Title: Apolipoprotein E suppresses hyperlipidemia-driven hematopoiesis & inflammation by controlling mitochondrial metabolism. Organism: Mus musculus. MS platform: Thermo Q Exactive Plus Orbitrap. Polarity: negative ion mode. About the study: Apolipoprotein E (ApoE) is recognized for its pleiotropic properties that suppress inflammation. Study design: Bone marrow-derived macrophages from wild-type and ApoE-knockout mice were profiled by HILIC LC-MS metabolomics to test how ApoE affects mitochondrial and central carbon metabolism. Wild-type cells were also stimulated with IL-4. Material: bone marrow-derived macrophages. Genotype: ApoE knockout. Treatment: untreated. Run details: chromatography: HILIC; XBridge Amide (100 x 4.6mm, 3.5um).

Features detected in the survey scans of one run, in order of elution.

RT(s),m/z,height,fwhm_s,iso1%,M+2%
588,79.5631,8.7e4,13,-,-
590,158.9890,2.8e5,57,-,-
590,704.0891,1.7e5,7,-,-
590,71.0139,1.0e5,18,-,-
591,140.9807,4.0e5,100,-,-
591,404.9991,3.4e5,23,-,-
591,216.0992,2.1e5,8,-,-
591,622.0841,2.1e5,10,-,-
593,130.0622,4.7e5,15,-,-
593,458.0748,4.3e5,11,-,-
593,540.0776,3.6e5,11,-,-
593,322.9953,3.2e5,33,-,-
593,89.0440,2.9e5,16,-,-
593,263.0125,1.8e5,11,-,-
593,306.1230,1.6e5,21,-,-
595,82.0034,4.4e5,36,-,-
595,103.0400,1.1e5,16,-,-
596,650.0156,4.4e5,55,-,-
596,141.0531,3.8e5,16,-,-
596,140.8949,3.5e5,28,-,-
596,305.5780,3.3e5,103,-,-
596,632.9843,2.5e5,16,-,-
596,222.9808,1.9e5,8,-,-
596,304.9794,1.3e5,16,-,-
598,610.0730,9.7e5,11,-,-
598,692.0764,5.2e5,10,-,-
598,764.0333,4.9e5,15,-,-
598,259.0913,3.4e5,10,-,-
598,774.0814,2.6e5,15,-,-
598,387.3058,1.9e5,36,-,-
599,304.8266,2.2e5,16,-,-
601,159.0666,5.4e5,8,-,-
601,805.0344,2.5e5,26,-,-
601,223.0015,2.5e5,18,-,-
601,209.9996,1.9e5,20,-,-
601,691.1909,1.9e5,65,-,-
603,304.9947,3.0e5,44,-,-
603,723.0286,1.7e5,10,-,-
603,134.0476,1.4e5,8,-,-
604,131.0350,5.0e5,10,-,-
604,550.9973,3.4e5,33,-,-
604,468.9857,2.6e5,18,-,-
604,305.2211,2.1e5,18,-,-
604,68.0142,1.2e5,28,-,-
604,470.0879,1.2e5,16,-,-
606,155.0325,2.6e5,90,-,-
606,197.0932,1.4e5,16,-,-
608,62.1870,1.1e5,29,-,-
609,472.1055,4.3e5,11,-,-
609,232.9793,2.1e5,21,-,-
609,217.0033,1.6e5,31,-,-
611,220.0828,4.2e5,11,-,-
611,554.1100,4.2e5,8,-,-
611,156.0013,2.2e5,13,-,-
611,292.0030,1.6e5,15,-,-
612,387.2311,3.1e5,68,-,-
612,686.0216,1.8e5,15,-,-
614,141.0768,1.1e6,8,-,-
614,727.0227,3.6e5,21,-,-
614,197.0488,1.7e5,29,-,-
614,299.0062,1.7e5,15,-,-
616,785.0212,4.6e5,29,-,-
616,246.0419,2.4e5,8,-,-
616,135.0200,2.3e5,34,-,-
616,574.9954,2.2e5,11,-,-
617,402.0373,1.0e6,10,-,-
617,141.3640,1.0e6,15,-,-
617,74.0249,7.7e5,13,-,-
617,484.0407,7.6e5,11,-,-
617,238.0310,6.5e5,13,-,-
617,566.0443,6.0e5,11,-,-
617,648.0490,5.7e5,10,-,-
617,141.0535,4.3e5,41,-,-
617,140.8949,3.7e5,59,-,-
617,226.0278,2.4e5,39,-,-
617,363.9857,2.3e5,54,-,-
617,388.6045,1.8e5,15,-,-
617,171.0664,1.8e5,10,-,-
617,70.4516,1.8e5,47,-,-
617,410.9879,1.7e5,16,-,-
617,846.0383,1.6e5,18,-,-
619,320.0344,9.2e5,11,-,-
619,730.0530,3.6e5,10,-,-
619,241.0305,2.8e5,34,-,-
619,387.0671,2.3e5,38,-,-
619,881.0584,2.0e5,11,-,-
619,701.0271,1.7e5,13,-,-
619,111.0200,1.5e5,28,-,-
621,141.3657,7.3e5,10,-,-
621,141.8002,4.4e5,37,-,-
621,140.2405,4.2e5,11,-,-
621,401.1307,3.4e5,11,-,-
621,167.0327,3.1e5,7,-,-
621,386.9396,1.6e5,16,-,-
622,249.0357,3.3e5,8,-,-
622,223.0580,2.4e5,67,-,-
622,198.0753,1.5e5,11,-,-
624,305.0088,1.1e6,122,-,-
624,140.9919,4.2e5,44,-,-
624,141.1391,3.3e5,75,-,-
624,305.0823,2.1e5,11,-,-
624,331.0398,1.5e5,10,-,-
624,137.7604,1.2e5,11,-,-
626,280.1039,6.7e5,8,-,-
626,331.0500,3.9e5,7,-,-
626,883.0969,2.8e5,11,-,-
626,840.0731,2.5e5,10,-,-
626,222.8964,2.0e5,10,-,-
626,181.0095,1.7e5,13,-,-
627,801.0921,1.0e6,15,-,-
627,644.1319,8.0e5,15,23,-
627,223.1077,3.6e5,20,-,-
627,395.1163,3.2e5,8,-,-
627,559.1237,3.1e5,8,-,-
627,362.1075,2.6e5,10,-,-
627,228.0624,2.0e5,10,-,-
629,313.1131,7.8e5,10,-,-
629,203.0206,2.7e5,8,-,-
629,477.1193,2.4e5,7,-,-
629,249.0468,2.1e5,10,-,-
629,119.0326,1.9e5,16,-,-
630,242.0799,6.3e5,11,-,-
630,726.1364,6.0e5,11,-,-
630,808.1407,3.1e5,8,-,-
630,305.2180,2.3e5,60,-,-
630,135.0201,2.1e5,23,-,-
632,109.0408,3.0e5,16,-,-
632,267.0905,2.5e5,78,-,-
634,213.0382,3.4e5,7,-,-
634,140.9870,2.3e5,33,-,-
634,120.0166,2.1e5,34,-,-
635,467.0143,1.1e6,10,-,-
635,131.0350,1.1e6,8,-,-
635,631.0229,1.0e6,8,-,-
635,549.0161,8.9e5,10,-,-
635,73.0296,6.5e5,10,-,-
635,235.0200,4.8e5,8,-,-
635,82.0034,3.7e5,23,-,-
635,673.0316,3.4e5,7,-,-
635,139.0014,3.3e5,7,-,-
635,141.0475,2.8e5,11,-,-
637,713.0270,6.1e5,7,39,-
637,432.0480,5.2e5,16,-,-
637,141.0414,3.6e5,117,-,-
637,795.0312,3.2e5,7,-,-
637,115.0401,2.1e5,24,-,-
637,650.0154,2.0e5,15,-,-
637,322.0008,1.6e5,16,-,-
639,141.0296,7.0e5,41,-,-
639,223.1104,4.6e5,67,-,-
639,222.3329,3.1e5,64,-,-
639,304.4661,2.6e5,70,-,-
639,304.9617,2.3e5,54,-,-
639,131.0463,2.1e5,20,-,-
639,469.3065,1.8e5,26,-,-
640,154.0625,9.4e5,18,-,-
640,268.0415,6.8e5,13,-,-
640,350.0450,6.6e5,16,-,-
640,514.0506,5.8e5,13,-,-
640,236.0652,5.2e5,11,-,-
640,596.0549,4.2e5,13,-,-
640,141.0438,3.5e5,15,-,-
640,135.0453,2.4e5,113,-,-
640,97.0264,1.2e5,23,-,-
640,79.5635,6.8e4,11,-,-
642,140.2393,4.5e5,33,-,-
642,386.8177,2.7e5,54,-,-
642,306.1259,2.5e5,103,-,-
642,867.0244,2.4e5,13,-,-
642,813.0203,2.0e5,26,-,-
642,386.7476,1.8e5,34,-,-
642,198.0752,1.7e5,20,-,-
643,141.8008,3.3e5,44,-,-
645,111.0200,1.5e5,33,-,-
647,305.1658,4.4e5,55,-,-
647,826.0214,4.0e5,36,-,-
647,897.5043,3.3e5,124,-,-
647,221.0307,1.8e5,16,-,-
647,70.4513,1.7e5,39,-,-
647,773.0034,1.5e5,28,-,-
648,686.0221,4.1e5,44,-,-
648,305.2161,2.5e5,29,-,-
648,137.7604,1.3e5,23,-,-
650,387.0057,8.1e5,85,-,-
650,542.0611,5.8e5,15,-,-
650,624.0666,5.8e5,15,-,-
650,645.0188,4.3e5,36,-,-
650,308.0311,4.1e5,44,-,-
652,174.0410,3.1e5,8,-,-
652,386.9859,2.9e5,85,-,-
652,881.0572,2.2e5,34,-,-
652,727.5258,2.1e5,13,-,-
652,209.9995,2.0e5,55,-,-
652,222.9797,1.4e5,11,-,-
653,141.0356,1.0e6,15,-,-
653,304.8811,4.5e5,62,-,-
653,140.9812,4.4e5,39,-,-
653,706.0719,3.8e5,13,-,-
653,386.8230,3.3e5,20,-,-
653,305.0832,1.8e5,31,-,-
